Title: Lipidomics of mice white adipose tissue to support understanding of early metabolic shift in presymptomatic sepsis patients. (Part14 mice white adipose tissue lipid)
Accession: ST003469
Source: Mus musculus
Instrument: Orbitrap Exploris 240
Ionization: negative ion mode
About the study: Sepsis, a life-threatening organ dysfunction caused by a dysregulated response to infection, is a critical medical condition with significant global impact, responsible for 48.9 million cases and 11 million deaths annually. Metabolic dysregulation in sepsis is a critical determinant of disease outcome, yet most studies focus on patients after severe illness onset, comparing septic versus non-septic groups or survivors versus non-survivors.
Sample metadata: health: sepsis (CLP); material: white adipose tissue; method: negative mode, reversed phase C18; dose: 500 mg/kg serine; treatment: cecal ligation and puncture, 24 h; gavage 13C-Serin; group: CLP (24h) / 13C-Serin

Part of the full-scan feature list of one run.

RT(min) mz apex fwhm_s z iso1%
0.54 221.842 8.0e5 3 - -
0.54 257.819 6.3e5 3 - -
0.54 255.822 6.1e5 3 - -
0.54 209.834 5.5e5 3 - -
0.54 259.816 1.9e5 3 - -
0.54 339.916 1.6e5 3 - -
0.54 341.913 1.5e5 3 - -
0.54 299.866 1.4e5 3 - -
0.55 228.846 8.6e5 3 - -
0.55 242.898 8.3e5 3 - -
0.55 230.843 7.0e5 3 - -
0.55 244.895 5.8e5 3 - -
0.55 206.855 3.5e5 2 - -
0.55 278.829 3.1e5 3 - -
0.55 219.892 2.5e5 3 - -
0.55 221.889 2.2e5 3 - -
0.55 646.183 1.4e5 3 - -
0.56 252.927 2.2e5 3 - -
0.57 294.953 1.8e5 4 1 23
0.58 226.966 3.0e5 6 1 15
0.58 520.179 2.5e5 2 - -
0.58 310.931 2.2e5 8 - -
0.58 280.952 1.8e5 3 - -
0.58 378.917 1.7e5 5 - -
0.60 272.959 1.6e5 9 - -
0.61 204.974 1.8e5 7 - -
0.61 239.949 1.6e5 10 - -
0.62 228.960 4.1e5 7 - -
0.62 299.002 2.4e5 10 - -
0.62 251.966 1.7e5 4 - -
0.63 221.025 5.2e5 10 - -
0.63 282.989 4.3e5 5 - -
0.63 293.882 3.8e5 5 - -
0.63 260.932 3.8e5 6 - -
0.63 230.958 2.4e5 7 - -
0.63 303.911 1.6e5 5 - -
0.63 252.997 1.5e5 8 - -
0.63 451.016 1.5e5 3 - -
0.63 208.073 1.4e5 5 - -
0.64 291.885 4.7e5 5 - -
